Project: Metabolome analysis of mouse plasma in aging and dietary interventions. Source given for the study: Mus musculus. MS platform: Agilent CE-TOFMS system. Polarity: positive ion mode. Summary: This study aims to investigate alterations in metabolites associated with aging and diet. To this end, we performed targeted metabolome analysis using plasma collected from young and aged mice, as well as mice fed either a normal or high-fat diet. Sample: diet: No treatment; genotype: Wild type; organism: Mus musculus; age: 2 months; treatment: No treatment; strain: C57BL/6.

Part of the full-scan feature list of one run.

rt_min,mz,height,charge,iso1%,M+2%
9.34,164.985,2.5e3,-,-,-
9.34,197.230,2.3e3,-,-,-
9.35,66.230,8.4e3,-,-,-
9.35,66.286,7.3e3,-,-,-
9.35,97.172,3.7e3,-,-,-
9.35,67.162,3.7e3,-,-,-
9.37,66.258,7.8e3,-,-,-
9.37,457.348,3.1e3,-,-,-
9.37,64.981,2.8e3,-,-,-
9.39,93.051,5.0e3,-,-,-
9.39,64.942,2.4e3,-,-,-
9.41,66.738,4.0e3,-,-,-
9.44,129.033,7.0e3,-,-,-
9.44,377.331,2.9e3,-,-,-
9.45,129.029,8.5e3,-,-,-
9.45,147.041,4.8e3,-,-,-
9.45,66.988,3.1e3,-,-,-
9.46,67.389,2.5e3,-,-,-
9.46,421.355,2.4e3,-,-,-
9.47,66.535,5.3e3,-,-,-
9.48,369.302,4.4e3,-,-,-
9.49,68.018,4.3e3,-,-,-
9.51,66.681,4.3e3,-,-,-
9.54,83.150,2.6e3,-,-,-
9.56,165.059,6.9e3,-,-,-
9.56,162.991,5.1e3,-,-,-
9.56,67.522,2.2e3,-,-,-
9.57,153.035,7.0e3,-,-,-
9.57,66.583,4.8e3,-,-,-
9.58,66.446,5.5e3,-,-,-
9.60,65.996,8.8e3,-,-,-
9.60,66.997,3.1e3,-,-,-
9.60,83.150,2.5e3,-,-,-
9.60,67.456,2.4e3,-,-,-
9.61,67.560,2.2e3,-,-,-
9.63,66.399,6.1e3,-,-,-
9.63,68.022,3.8e3,-,-,-
9.64,66.922,3.3e3,-,-,-
9.65,369.296,4.0e3,-,-,-
9.65,457.355,3.1e3,1,30,-
9.65,377.330,3.1e3,-,-,-
9.66,66.630,4.3e3,-,-,-
9.67,165.063,6.6e3,-,-,-
9.68,125.039,2.7e3,-,-,-
9.68,197.229,2.5e3,-,-,-
9.70,457.346,2.9e3,-,-,-
9.74,68.019,4.4e3,-,-,-
9.74,66.681,4.3e3,-,-,-
9.75,87.081,2.6e3,-,-,-
9.76,153.031,6.5e3,-,-,-
9.76,66.742,4.2e3,-,-,-
9.76,135.028,3.3e3,-,-,-
9.77,165.063,6.4e3,-,-,-
9.77,162.991,5.6e3,-,-,-
9.78,66.799,3.6e3,-,-,-
9.79,165.014,2.6e3,-,-,-
9.80,165.059,6.4e3,-,-,-
9.80,66.714,4.3e3,-,-,-
9.81,197.224,2.3e3,-,-,-
9.83,66.583,4.8e3,-,-,-
9.83,67.437,2.4e3,-,-,-
9.83,67.465,2.4e3,-,-,-
9.84,68.072,2.5e3,-,-,-
9.85,129.033,7.7e3,-,-,-
9.85,100.076,3.8e3,-,-,-
9.86,62.061,6.2e3,-,-,-
9.86,297.240,2.7e3,-,-,-
9.87,161.054,3.2e3,-,-,-
9.89,64.016,2.9e3,-,-,-
9.89,64.975,2.5e3,-,-,-
9.90,97.217,2.4e3,-,-,-
9.93,84.077,2.3e3,-,-,-
9.95,64.895,2.2e3,-,-,-
9.96,162.991,4.5e3,-,-,-
9.96,116.986,4.5e3,-,-,-
9.97,93.050,4.9e3,-,-,-
9.97,84.963,2.7e3,-,-,-
9.97,67.484,2.4e3,-,-,-
9.98,457.354,2.6e3,-,-,-
9.99,67.181,3.4e3,-,-,-
10.00,67.342,2.6e3,-,-,-
10.01,164.985,2.8e3,-,-,-
10.01,64.942,2.2e3,-,-,-
10.04,67.370,2.6e3,-,-,-
10.05,107.069,4.3e3,-,-,-
10.05,369.296,4.1e3,-,-,-
10.05,51.105,2.5e3,-,-,-
10.05,385.299,2.3e3,-,-,-
10.06,369.302,4.5e3,-,-,-
10.06,66.879,3.6e3,-,-,-
10.06,152.130,3.1e3,-,-,-
10.06,68.078,2.7e3,-,-,-
10.07,67.541,2.3e3,-,-,-
10.09,153.035,6.7e3,-,-,-
10.09,66.559,5.0e3,-,-,-
10.09,135.024,3.7e3,-,-,-
10.09,84.959,3.1e3,-,-,-
10.09,134.035,2.4e3,-,-,-
10.09,101.009,2.2e3,-,-,-
10.11,66.324,6.7e3,-,-,-
10.13,66.503,5.4e3,-,-,-
10.13,68.017,4.4e3,-,-,-
10.13,67.200,3.1e3,-,-,-
10.15,66.940,3.4e3,-,-,-
10.15,67.219,2.9e3,-,-,-
10.16,117.010,2.6e3,-,-,-
10.17,116.986,4.9e3,-,-,-
10.17,385.292,2.8e3,-,-,-
10.19,162.996,3.2e3,-,-,-
10.19,165.014,2.6e3,-,-,-
10.21,66.272,7.4e3,-,-,-
10.21,153.031,6.5e3,-,-,-
10.21,97.203,2.4e3,-,-,-
10.23,162.991,4.2e3,-,-,-
10.24,64.980,2.7e3,-,-,-
10.25,67.314,2.6e3,-,-,-
10.25,175.146,2.5e3,-,-,-
10.26,152.139,2.9e3,-,-,-
10.27,66.024,8.8e3,-,-,-
10.27,66.230,8.1e3,-,-,-
10.27,66.823,4.0e3,-,-,-
10.27,67.228,3.0e3,-,-,-
10.31,67.210,3.1e3,-,-,-
10.31,137.032,2.3e3,-,-,-
10.34,369.302,4.3e3,-,-,-
10.36,182.033,3.3e3,-,-,-
10.36,267.235,2.4e3,-,-,-
10.38,67.560,2.2e3,-,-,-
10.39,165.063,6.1e3,-,-,-
10.39,83.150,2.9e3,-,-,-
10.41,165.015,2.7e3,-,-,-
10.41,429.320,2.4e3,-,-,-
10.41,101.009,2.2e3,-,-,-
10.44,135.028,3.9e3,-,-,-
10.44,297.246,2.5e3,-,-,-
10.44,197.229,2.4e3,-,-,-
10.45,134.039,3.2e3,-,-,-
10.46,164.985,2.7e3,-,-,-
10.47,107.069,3.7e3,-,-,-
10.50,69.056,8.0e3,-,-,-
10.50,141.111,3.8e3,-,-,-
10.51,161.059,2.9e3,-,-,-
10.54,114.062,5.7e3,-,-,-
10.54,64.016,3.2e3,-,-,-
10.54,67.551,2.2e3,-,-,-
10.55,66.851,3.7e3,-,-,-
10.56,68.997,5.8e3,-,-,-
10.56,107.073,3.7e3,-,-,-
10.56,64.960,2.8e3,-,-,-
10.56,267.229,2.2e3,-,-,-
10.57,377.330,3.1e3,-,-,-
10.57,457.346,3.0e3,-,-,-
10.58,66.287,7.1e3,-,-,-
10.59,93.054,4.6e3,-,-,-
10.59,369.302,4.2e3,-,-,-
10.59,135.028,3.7e3,-,-,-
10.59,84.960,3.6e3,-,-,-
10.59,101.009,2.3e3,-,-,-
10.60,153.035,7.4e3,-,-,-
10.60,165.059,7.2e3,-,-,-
10.60,116.986,7.1e3,-,-,-
10.60,162.991,5.5e3,-,-,-
10.60,68.019,4.2e3,-,-,-
10.60,165.015,2.5e3,-,-,-
10.60,111.991,2.3e3,-,-,-
10.61,68.067,2.8e3,-,-,-
10.64,66.296,7.3e3,-,-,-
10.64,162.996,3.4e3,-,-,-
10.64,64.914,2.3e3,-,-,-
10.65,66.474,5.3e3,-,-,-
10.65,457.354,2.9e3,-,-,-
10.67,121.070,3.8e3,-,-,-
10.67,107.069,3.6e3,-,-,-
10.68,67.475,2.2e3,-,-,-
10.69,67.404,2.5e3,-,-,-
10.70,134.035,2.3e3,-,-,-
10.71,84.077,3.3e3,-,-,-
10.71,135.024,3.2e3,-,-,-
10.71,74.136,2.8e3,-,-,-
10.71,161.059,2.5e3,-,-,-
10.71,130.086,2.2e3,-,-,-
10.73,147.363,4.3e3,-,-,-
10.73,68.077,2.6e3,-,-,-
10.73,97.211,2.4e3,-,-,-
10.75,69.058,6.3e3,-,-,-
10.76,65.991,9.1e3,-,-,-
10.77,377.323,2.9e3,-,-,-
10.77,267.229,2.4e3,-,-,-
10.78,87.081,2.4e3,-,-,-
10.79,116.996,4.4e3,-,-,-
10.80,66.253,8.0e3,-,-,-
10.80,116.991,5.1e3,-,-,-
10.81,66.230,8.2e3,-,-,-
10.81,197.230,2.7e3,-,-,-
10.83,129.029,7.4e3,-,-,-
10.84,377.330,2.9e3,-,-,-
10.86,66.024,8.5e3,-,-,-
10.86,369.295,4.4e3,-,-,-
10.86,66.936,3.7e3,-,-,-
10.86,66.898,3.6e3,-,-,-
10.87,64.956,2.2e3,-,-,-
10.88,66.672,4.4e3,-,-,-
10.89,64.923,2.2e3,-,-,-
10.90,68.021,4.1e3,-,-,-
10.91,66.230,8.4e3,-,-,-
10.94,197.224,2.4e3,-,-,-
10.95,107.069,4.2e3,-,-,-
10.95,457.347,2.8e3,-,-,-
10.95,68.072,2.7e3,-,-,-
10.96,135.028,2.6e3,-,-,-
10.98,65.954,9.0e3,-,-,-
10.98,67.026,3.1e3,-,-,-
10.99,66.601,4.6e3,-,-,-
11.00,93.054,4.2e3,-,-,-
11.01,165.063,5.8e3,-,-,-
11.01,135.024,3.3e3,-,-,-
11.01,134.039,2.5e3,-,-,-
11.03,153.031,6.7e3,-,-,-
11.04,116.986,4.2e3,-,-,-
11.05,197.224,2.2e3,-,-,-
11.08,64.951,2.3e3,-,-,-
11.10,66.733,4.2e3,-,-,-
11.13,66.889,3.3e3,-,-,-
11.14,369.296,4.0e3,-,-,-
11.15,135.024,3.4e3,-,-,-
11.16,67.026,3.3e3,-,-,-
11.16,67.295,2.7e3,-,-,-
11.18,66.456,5.5e3,-,-,-
11.18,369.302,4.1e3,-,-,-
11.18,457.346,2.5e3,-,-,-
11.20,66.015,8.6e3,-,-,-
11.20,97.172,8.3e3,-,-,-
11.21,183.211,2.7e3,-,-,-
11.21,189.158,2.6e3,-,-,-
11.24,129.033,6.7e3,-,-,-
11.24,66.427,5.7e3,-,-,-
11.25,161.059,3.1e3,-,-,-
11.26,67.427,2.5e3,-,-,-
11.27,153.031,6.9e3,-,-,-
11.27,101.010,2.3e3,-,-,-
11.28,107.073,3.9e3,-,-,-
11.28,182.038,2.7e3,-,-,-
11.30,116.986,4.4e3,-,-,-
11.31,66.230,8.0e3,-,-,-
11.31,377.330,3.2e3,-,-,-
11.31,97.212,2.4e3,-,-,-
11.33,68.017,4.5e3,-,-,-
11.33,51.105,2.3e3,-,-,-
11.34,67.181,3.2e3,-,-,-
11.35,288.254,6.3e3,-,-,-
11.36,67.309,2.6e3,-,-,-
11.39,64.020,3.1e3,-,-,-
11.40,125.039,2.7e3,-,-,-
11.40,67.333,2.4e3,-,-,-
11.44,68.022,4.4e3,-,-,-
11.46,165.063,6.4e3,-,-,-
11.46,153.035,5.9e3,-,-,-
11.46,84.963,3.1e3,-,-,-
11.46,90.054,2.6e3,-,-,-
11.46,164.985,2.5e3,-,-,-
11.47,137.072,2.5e3,-,-,-
11.47,67.546,2.2e3,-,-,-
11.48,107.069,3.9e3,1,14,-
11.48,83.150,2.7e3,-,-,-
11.49,129.029,6.8e3,-,-,-
11.49,66.620,4.5e3,-,-,-
11.50,135.024,3.1e3,-,-,-
11.50,429.320,2.2e3,-,-,-
11.51,162.991,4.9e3,-,-,-
11.51,135.028,3.7e3,-,-,-
11.51,122.059,2.3e3,-,-,-
11.53,123.056,4.2e3,-,-,-
11.53,67.380,2.7e3,-,-,-
11.54,66.024,8.7e3,-,-,-
11.55,129.033,6.5e3,-,-,-
11.55,297.246,2.3e3,-,-,-
11.56,267.235,2.2e3,-,-,-
11.57,66.681,4.3e3,-,-,-
11.59,182.033,2.8e3,-,-,-
11.60,93.051,4.6e3,-,-,-
11.61,65.991,9.0e3,-,-,-
11.61,457.354,3.0e3,-,-,-
11.65,64.891,2.2e3,-,-,-
11.66,68.067,3.0e3,-,-,-
11.68,116.997,4.5e3,-,-,-
11.70,67.342,2.5e3,-,-,-
11.71,170.094,8.2e3,-,-,-
11.74,67.181,3.3e3,-,-,-
11.74,64.016,3.1e3,-,-,-
11.74,84.960,2.9e3,-,-,-
11.75,66.291,7.5e3,-,-,-
11.75,93.054,4.6e3,-,-,-
11.75,162.996,3.7e3,-,-,-
11.75,182.033,3.1e3,-,-,-
11.77,67.026,3.4e3,-,-,-
11.78,369.302,4.6e3,-,-,-
11.78,197.229,2.5e3,-,-,-
11.80,66.230,9.0e3,-,-,-
11.83,66.644,4.4e3,-,-,-
11.84,191.141,5.6e3,-,-,-
11.85,66.418,5.9e3,-,-,-
11.85,66.451,5.8e3,-,-,-
11.85,107.073,3.7e3,-,-,-
11.85,197.224,2.5e3,-,-,-
11.86,68.021,4.1e3,-,-,-
11.86,87.042,2.8e3,-,-,-
11.86,87.081,2.7e3,-,-,-
11.88,267.229,2.5e3,-,-,-
11.88,67.498,2.2e3,-,-,-
11.89,197.229,2.4e3,-,-,-
11.89,531.385,2.4e3,-,-,-
11.90,66.029,8.8e3,-,-,-
11.91,68.018,4.0e3,-,-,-
11.96,68.997,5.9e3,-,-,-
11.97,66.230,8.4e3,-,-,-
11.98,66.611,4.6e3,-,-,-
11.99,93.054,4.4e3,-,-,-
12.00,107.069,3.6e3,-,-,-
12.00,67.361,2.4e3,-,-,-
12.01,377.330,3.2e3,-,-,-
12.01,83.149,2.7e3,-,-,-
12.01,67.636,2.2e3,-,-,-
12.03,165.063,7.0e3,-,-,-
12.03,162.991,5.0e3,-,-,-
12.03,66.634,4.4e3,-,-,-
12.03,134.039,3.1e3,-,-,-
12.03,64.018,2.9e3,-,-,-
12.03,111.991,2.4e3,-,-,-
12.04,135.028,3.4e3,-,-,-
12.04,457.347,2.5e3,-,-,-
12.07,425.220,6.5e3,-,-,-
12.07,91.040,5.1e3,-,-,-
12.07,107.073,3.8e3,-,-,-
12.09,65.991,9.1e3,-,-,-
12.10,66.254,8.1e3,-,-,-
12.10,93.050,4.6e3,-,-,-
12.13,129.029,8.1e3,-,-,-
12.13,297.239,3.0e3,-,-,-
12.13,64.849,2.2e3,-,-,-
12.15,67.002,3.1e3,-,-,-
12.15,68.072,2.7e3,-,-,-
12.16,64.980,2.7e3,-,-,-
12.18,107.069,3.6e3,-,-,-
12.19,197.224,2.4e3,-,-,-
12.20,66.719,4.1e3,-,-,-
12.20,67.294,2.7e3,-,-,-
12.21,457.346,2.6e3,-,-,-
12.23,107.073,3.8e3,-,-,-
12.24,162.991,4.5e3,-,-,-
12.24,377.323,3.0e3,-,-,-
12.24,164.985,2.5e3,-,-,-
12.25,153.031,7.4e3,-,-,-
12.25,135.023,3.4e3,-,-,-
12.25,84.959,3.0e3,-,-,-
12.25,134.039,2.5e3,-,-,-
12.26,66.399,5.7e3,-,-,-
12.26,67.219,2.9e3,-,-,-
12.27,67.026,3.2e3,-,-,-
12.27,68.076,2.9e3,-,-,-
12.27,385.292,2.7e3,-,-,-
12.27,64.877,2.2e3,-,-,-
12.29,267.235,2.2e3,-,-,-
12.30,297.246,2.6e3,-,-,-
12.31,66.249,7.7e3,-,-,-
12.34,297.239,3.1e3,-,-,-
12.34,67.352,2.5e3,-,-,-
12.35,165.015,2.9e3,-,-,-
12.36,67.550,2.2e3,-,-,-
12.37,66.606,4.6e3,-,-,-
12.37,66.653,4.4e3,-,-,-
12.38,66.625,4.3e3,-,-,-
12.38,162.996,4.1e3,-,-,-
12.39,165.059,6.7e3,-,-,-
12.39,66.583,4.7e3,-,-,-
12.39,67.493,2.3e3,-,-,-
12.40,64.017,3.2e3,-,-,-
12.40,84.961,3.0e3,-,-,-
12.40,84.077,2.2e3,-,-,-
12.44,66.371,6.3e3,-,-,-
12.44,68.021,4.2e3,-,-,-
12.46,129.029,8.0e3,-,-,-
12.46,87.080,2.7e3,-,-,-
12.46,64.980,2.6e3,-,-,-
12.46,197.224,2.5e3,-,-,-
12.48,369.295,3.8e3,-,-,-
12.48,267.229,2.4e3,-,-,-
12.50,66.029,8.6e3,-,-,-
12.50,66.988,3.3e3,-,-,-
12.51,153.036,6.4e3,-,-,-
12.53,377.330,3.3e3,-,-,-
12.54,457.354,3.2e3,-,-,-
12.55,66.550,5.0e3,-,-,-
12.57,101.009,2.5e3,-,-,-
12.57,118.119,2.5e3,-,-,-
12.58,116.108,5.0e3,-,-,-
12.58,66.681,4.4e3,-,-,-
12.58,297.239,2.7e3,-,-,-
12.58,83.150,2.5e3,-,-,-
12.59,116.996,5.0e3,-,-,-
12.59,68.017,4.2e3,-,-,-
